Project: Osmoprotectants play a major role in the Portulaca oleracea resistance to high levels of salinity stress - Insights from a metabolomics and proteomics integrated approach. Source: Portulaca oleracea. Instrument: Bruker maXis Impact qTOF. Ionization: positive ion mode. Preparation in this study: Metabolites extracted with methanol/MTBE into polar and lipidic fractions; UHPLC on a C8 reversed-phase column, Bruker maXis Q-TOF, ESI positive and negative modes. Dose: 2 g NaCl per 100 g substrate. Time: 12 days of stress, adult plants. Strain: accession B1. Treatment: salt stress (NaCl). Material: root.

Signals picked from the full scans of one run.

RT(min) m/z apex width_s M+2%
6.24 894.3 9.5e2 11 -
6.24 310.9 1.4e3 4 -
6.24 623.0 1.1e3 8 -
6.24 549.4 1.1e3 6 -
6.24 910.7 9.9e2 12 -
6.24 797.9 8.6e2 8 -
6.25 913.7 1.5e3 4 -
6.26 855.6 1.5e3 46 -
6.29 872.7 2.4e3 12 -
6.29 836.3 1.0e3 35 -
6.29 835.9 1.0e3 4 -
6.29 664.5 9.4e2 19 -
6.30 362.9 1.7e3 6 -
6.31 301.1 2.0e3 4 -
6.31 873.7 1.9e3 8 -
6.31 914.0 1.0e3 5 -
6.31 952.7 1.0e3 29 -
6.31 452.4 9.2e2 6 -
6.31 739.9 9.2e2 5 -
6.32 751.5 1.1e3 11 -
6.32 489.8 1.1e3 5 -
6.32 438.4 1.0e3 11 -
6.33 371.3 2.3e3 8 -
6.33 896.7 1.0e3 11 -
6.33 1013.2 1.0e3 17 -
6.33 430.9 9.7e2 5 -
6.34 718.8 1.1e3 6 -
6.34 954.7 1.0e3 25 -
6.34 855.3 8.6e2 11 -
6.35 315.2 1.0e3 43 -
6.37 778.2 1.2e3 150 -
6.38 367.1 8.4e2 3 -
6.39 307.2 2.7e3 2 -
6.39 339.3 1.1e3 30 -
6.39 1013.2 8.7e2 7 -
6.39 299.9 8.6e2 36 -
6.40 497.5 9.6e2 6 -
6.41 406.3 1.1e3 21 -
6.41 354.3 1.0e3 47 -
6.42 327.2 1.7e3 19 -
6.42 489.8 1.1e3 10 -
6.42 430.9 9.4e2 7 -
6.43 875.0 1.1e3 16 -
6.43 720.2 9.0e2 29 -
6.44 925.7 1.0e3 10 -
6.44 497.5 1.0e3 6 -
6.44 758.2 1.0e3 51 -
6.46 362.9 1.7e3 8 -
6.47 809.6 1.3e3 38 -
6.47 875.3 9.8e2 26 -
6.47 430.9 9.6e2 12 -
6.47 952.4 8.7e2 9 -
6.48 371.3 2.4e3 3 -
6.49 307.2 2.3e3 3 -
6.49 817.3 9.4e2 9 -
6.49 923.0 1.4e3 13 -
6.49 315.2 1.0e3 43 -
6.49 971.7 9.1e2 24 -
6.50 523.9 1.2e3 71 -
6.51 1522.0 1.2e3 17 -
6.51 461.4 8.5e2 3 -
6.52 367.1 9.4e2 6 -
6.52 509.9 8.7e2 5 -
6.53 839.1 1.2e3 20 -
6.53 497.5 1.1e3 4 -
6.53 984.2 8.8e2 17 -
6.53 760.2 8.6e2 5 -
6.54 835.9 1.1e3 15 -
6.54 581.4 1.1e3 13 -
6.54 378.9 1.0e3 89 -
6.54 301.1 1.5e3 4 -
6.54 733.4 9.2e2 8 -
6.54 751.5 8.4e2 4 -
6.55 371.3 2.5e3 7 -
6.55 913.7 1.2e3 25 -
6.55 353.3 1.1e3 42 -
6.56 307.2 2.1e3 6 -
6.57 362.9 1.5e3 14 -
6.58 914.0 8.7e2 22 -
6.59 327.2 1.5e3 8 -
6.59 433.3 9.6e2 10 -
6.59 923.0 1.0e3 2 -
6.59 739.2 9.0e2 17 -
6.60 568.4 1.6e3 13 -
6.60 926.2 1.0e3 39 -
6.60 718.8 9.5e2 18 -
6.60 720.5 8.4e2 4 -
6.61 285.0 2.1e3 31 -
6.61 894.3 1.1e3 19 -
6.61 955.2 9.4e2 32 -
6.61 1010.4 9.0e2 21 -
6.62 868.1 9.6e2 15 -
6.62 438.4 9.0e2 14 -
6.62 468.4 8.8e2 6 -
6.62 777.9 8.4e2 11 -
6.62 896.6 8.3e2 6 -
6.63 660.5 1.5e3 8 -
6.63 547.5 1.1e3 11 -
6.63 952.4 1.1e3 8 -
6.63 838.6 9.3e2 41 -
6.63 584.4 8.9e2 9 -
6.64 539.4 2.5e3 13 -
6.64 371.3 2.2e3 2 -
6.64 583.4 1.4e3 13 -
6.64 638.6 1.6e3 11 -
6.64 301.1 1.5e3 5 -
6.64 554.4 1.5e3 12 -
6.64 983.7 8.4e2 6 -
6.65 643.5 2.0e3 12 -
6.65 307.2 1.9e3 3 -
6.65 700.8 1.1e3 22 -
6.65 719.9 1.1e3 15 -
6.65 571.4 8.6e2 13 -
6.65 341.3 8.3e2 16 -
6.66 324.2 1.3e3 43 -
6.66 639.6 1.1e3 8 -
6.66 836.6 9.9e2 6 -
6.66 972.0 9.2e2 16 -
6.67 540.4 1.4e3 13 -
6.67 722.6 1.2e3 9 -
6.68 659.5 2.2e3 12 -
6.68 524.4 2.1e3 14 -
6.68 644.5 9.8e2 13 -
6.68 286.1 8.6e2 16 -
6.69 685.7 1.2e3 13 -
6.69 495.8 9.7e2 13 -
6.69 371.3 2.7e3 7 -
6.70 707.6 1.4e3 11 -
6.70 359.3 9.2e2 8 -
6.70 664.5 9.0e2 19 -
6.70 1070.8 8.8e2 2 -
6.71 307.2 2.5e3 2 -
6.71 971.7 9.3e2 37 -
6.72 362.9 1.5e3 3 -
6.72 810.1 8.8e2 18 -
6.73 327.2 1.8e3 8 -
6.73 453.8 1.0e3 9 -
6.73 868.1 9.1e2 9 -
6.74 372.3 1.1e3 57 -
6.74 933.0 9.6e2 22 -
6.74 339.3 9.2e2 4 -
6.75 431.2 1.1e3 95 -
6.75 430.9 9.9e2 9 -
6.75 972.0 8.2e2 4 -
6.76 762.6 2.7e3 3 -
6.76 780.6 1.2e3 20 -
6.76 867.6 8.8e2 22 -
6.76 839.1 8.8e2 23 -
6.76 897.1 8.4e2 11 -
6.76 1070.8 8.4e2 7 -
6.77 952.4 9.0e2 5 -
6.77 681.2 8.3e2 6 -
6.78 546.5 9.1e2 3 -
6.79 706.6 2.4e3 12 -
6.79 662.1 9.2e2 3 -
6.79 1013.2 9.0e2 4 -
6.80 723.6 1.4e3 10 -
6.80 739.9 1.1e3 5 -
6.81 301.1 1.9e3 22 -
6.82 722.6 1.7e3 4 -
6.82 293.2 1.6e3 39 -
6.82 362.9 1.3e3 6 -
6.83 299.2 9.3e2 10 -
6.84 289.2 2.1e3 26 -
6.84 874.9 1.1e3 4 -
6.84 295.9 9.0e2 6 -
6.84 991.4 8.6e2 6 -
6.85 285.0 2.1e3 46 -
6.85 339.3 8.3e2 11 -
6.86 307.2 2.5e3 5 -
6.87 549.4 1.1e3 12 -
6.87 914.0 1.1e3 4 -
6.88 1013.2 8.3e2 14 -
6.89 750.7 8.7e2 12 -
6.89 362.9 1.2e3 3 -
6.90 664.5 9.2e2 31 -
6.90 984.2 8.9e2 12 -
6.91 307.2 2.4e3 4 -
6.92 362.9 1.1e3 10 -
6.93 327.2 1.6e3 8 -
6.93 896.6 1.1e3 29 -
6.93 482.4 1.1e3 78 -
6.93 894.3 1.0e3 3 -
6.93 388.2 1.0e3 17 -
6.93 1071.3 9.2e2 8 -
6.93 1042.2 8.5e2 14 -
6.94 874.9 8.4e2 8 -
6.95 489.8 1.2e3 33 -
6.95 960.0 8.4e2 6 -
6.96 722.5 1.3e3 6 -
6.96 486.3 1.1e3 86 -
6.96 430.9 1.0e3 6 -
6.96 836.6 8.9e2 20 -
6.97 758.6 9.5e2 5 -
6.98 952.0 9.0e2 2 -
6.98 367.1 8.6e2 13 -
6.99 739.5 8.3e2 10 -
6.99 371.3 2.4e3 2 -
6.99 327.2 1.4e3 3 -
6.99 298.2 8.4e2 3 -
6.99 1049.1 8.3e2 3 -
7.00 362.9 1.5e3 10 -
7.00 913.7 1.1e3 11 -
7.02 307.2 2.5e3 9 -
7.02 299.9 8.4e2 7 -
7.02 991.4 8.4e2 8 -
7.03 327.2 1.9e3 9 -
7.03 894.7 1.0e3 20 -
7.03 313.1 9.3e2 6 -
7.03 315.2 8.8e2 4 -
7.03 718.8 8.7e2 13 -
7.04 926.2 1.1e3 17 -
7.05 1522.0 9.5e2 4 -
7.06 836.3 1.1e3 25 -
7.08 778.2 1.1e3 55 -
7.09 984.7 9.9e2 3 -
7.09 817.3 8.6e2 17 -
7.09 762.6 2.1e3 6 -
7.09 327.0 1.1e3 12 -
7.09 330.2 9.4e2 4 -
7.09 430.9 8.6e2 7 -
7.09 797.9 8.5e2 14 -
7.10 780.6 1.0e3 3 -
7.10 758.6 9.3e2 5 -
7.11 293.2 1.7e3 4 -
7.11 359.3 1.0e3 6 -
7.11 438.4 1.0e3 19 -
7.11 954.7 8.4e2 19 -
7.12 301.1 1.9e3 16 -
7.13 838.6 9.7e2 17 -
7.14 720.2 1.0e3 64 -
7.14 762.6 2.0e3 5 -
7.14 867.6 1.0e3 36 -
7.14 306.9 8.9e2 60 -
7.15 758.2 1.0e3 58 -
7.16 289.2 2.6e3 72 -
7.16 983.7 9.3e2 14 -
7.17 739.5 1.0e3 4 -
7.17 354.3 8.9e2 3 -
7.18 371.2 1.9e3 2 -
7.19 327.2 1.7e3 3 -
7.19 593.6 1.2e3 12 -
7.19 461.4 9.0e2 18 -
7.19 329.2 2.1e3 22 -
7.19 482.4 9.6e2 49 -
7.21 739.2 8.8e2 24 -
7.22 762.6 1.8e3 6 -
7.22 662.1 8.2e2 10 -
7.24 875.3 1.3e3 10 -
7.24 522.6 9.6e2 3 -
7.24 700.8 9.4e2 20 -
7.24 720.5 9.1e2 10 -
7.26 984.2 1.0e3 50 -
7.27 780.6 9.8e2 12 -
7.27 495.8 8.9e2 22 -
7.27 360.3 8.2e2 8 -
7.28 327.2 1.5e3 6 -
7.28 339.3 1.0e3 23 -
7.28 1041.7 9.0e2 4 -
7.29 306.1 1.9e3 67 -
7.29 362.9 1.4e3 16 -
7.29 407.3 8.3e2 6 -
7.29 307.2 2.2e3 5 -
7.29 758.9 9.5e2 17 -
7.29 1049.1 9.3e2 3 -
7.30 301.1 1.5e3 3 -
7.31 836.6 1.1e3 12 -
7.31 313.2 8.5e2 4 -
7.32 492.8 9.3e2 5 -
7.32 430.9 9.1e2 6 -
7.34 293.2 1.3e3 26 -
7.34 855.6 1.0e3 3 -
7.34 433.3 9.4e2 12 -
7.34 925.7 9.4e2 19 -
7.34 453.8 8.2e2 11 -
7.35 301.1 1.8e3 7 -
7.35 436.3 1.3e3 105 -
7.35 817.3 9.6e2 10 -
7.35 700.5 9.6e2 12 -
7.36 896.6 1.2e3 9 -
7.36 739.5 9.6e2 15 -
7.36 406.3 8.7e2 11 -
7.38 307.2 2.6e3 3 -
7.38 353.3 9.6e2 21 -
7.39 719.9 1.0e3 34 -
7.39 468.4 9.3e2 13 -
7.40 359.3 1.0e3 8 -
7.40 549.4 9.2e2 18 -
7.40 810.1 8.3e2 9 -
7.41 681.5 1.0e3 19 -
7.41 836.3 9.2e2 11 -
7.41 430.9 8.9e2 6 -
7.42 362.9 1.2e3 9 -
7.42 315.2 1.0e3 26 -
7.42 299.9 9.4e2 9 -
7.42 664.5 9.2e2 13 -
7.43 327.2 1.6e3 16 -
7.43 1070.8 8.4e2 4 -
7.44 406.3 8.4e2 5 -
7.45 371.3 2.4e3 5 -
7.45 307.2 2.3e3 2 -
7.45 301.1 1.7e3 8 -
7.45 955.2 9.8e2 15 -
7.45 838.6 9.1e2 5 -
7.45 509.8 8.8e2 6 -
7.46 868.1 9.9e2 38 -
7.46 855.6 8.3e2 2 -
7.47 285.0 1.7e3 6 -
7.47 758.6 9.7e2 11 -
7.48 836.6 1.1e3 5 -
7.48 550.6 8.5e2 4 -
7.48 327.1 1.1e3 11 -
7.48 690.6 1.1e3 5 -
7.48 430.9 1.0e3 16 -
7.49 706.6 9.9e2 5 -
7.50 1012.7 8.4e2 16 -
7.51 495.8 8.8e2 3 -
7.53 371.3 2.7e3 3 -
7.53 362.9 1.4e3 6 -
7.53 954.7 1.0e3 10 -
7.53 896.6 8.4e2 6 -
7.53 329.2 2.2e3 12 -
7.53 295.9 9.9e2 8 -
7.53 378.9 9.2e2 35 -
7.55 471.8 2.1e3 4 -
7.55 521.8 1.3e3 5 -
7.55 489.8 1.3e3 6 -
7.55 669.7 8.6e2 14 -
7.55 486.3 8.5e2 9 -
7.55 531.9 8.4e2 10 -
7.56 307.2 2.0e3 4 -
7.56 339.3 1.1e3 20 -
7.56 513.8 9.0e2 6 -
7.58 453.8 1.4e3 10 -
7.58 571.4 9.0e2 7 -
7.58 371.3 2.4e3 3 -
7.58 327.2 1.6e3 3 -
7.58 926.2 9.2e2 20 -
7.59 285.0 1.6e3 10 -
7.59 690.6 1.5e3 10 -
7.59 836.3 8.4e2 8 -
7.60 362.9 1.1e3 2 -
7.60 706.6 9.6e2 8 -
7.60 897.1 8.8e2 9 -
7.61 495.8 9.8e2 10 -
7.61 419.4 9.2e2 5 -
7.62 668.7 1.9e3 12 -
7.62 368.9 1.1e3 5 -
7.62 299.9 9.4e2 6 -
7.63 307.2 2.7e3 4 -
7.63 327.2 2.2e3 2 -
7.63 758.9 1.1e3 45 -
7.63 301.1 1.4e3 7 -
7.63 362.9 1.3e3 5 -
7.63 914.0 1.1e3 11 -
7.63 925.7 1.0e3 22 -
7.66 461.4 8.6e2 15 -
7.66 739.2 8.4e2 5 -
7.67 797.6 1.1e3 13 -
7.67 983.7 9.5e2 5 -
7.68 293.2 1.3e3 8 -
7.68 809.6 1.1e3 50 -
7.68 353.3 9.6e2 15 -
7.68 780.6 8.8e2 10 -
7.69 511.5 1.5e3 15 -
7.70 489.8 1.8e3 2 -
7.70 301.1 1.8e3 6 -
7.70 661.8 8.8e2 4 -
7.70 751.5 8.7e2 6 -
7.70 718.7 8.6e2 6 -
7.71 323.1 2.2e3 6 -
7.71 762.6 1.8e3 11 -
7.71 781.1 1.2e3 3 -
7.71 816.9 1.0e3 16 -
7.71 810.1 1.0e3 10 -
7.71 838.6 9.0e2 9 -
7.71 549.4 8.2e2 8 -
7.72 378.9 8.8e2 8 -
7.73 642.7 9.3e2 10 -
7.74 329.2 2.2e3 7 -
7.74 362.9 1.4e3 8 -
7.74 430.9 9.8e2 15 -
7.74 490.9 8.4e2 9 -
7.76 285.0 2.4e3 47 -
7.77 308.2 8.8e2 19 -
7.77 685.4 8.3e2 2 -
7.78 307.2 2.4e3 8 -
7.78 647.5 1.1e3 17 -
7.78 777.9 1.0e3 14 -
7.79 301.1 1.6e3 3 -
7.79 423.5 9.6e2 15 -
7.80 327.2 1.4e3 3 -
7.81 700.8 9.9e2 52 -
7.82 301.1 2.0e3 4 -
7.83 549.4 9.9e2 10 -
7.83 327.1 1.4e3 15 -
7.83 894.3 8.6e2 14 -
7.84 758.6 1.0e3 8 -
7.85 523.9 1.1e3 27 -
7.86 762.6 1.3e3 8 -
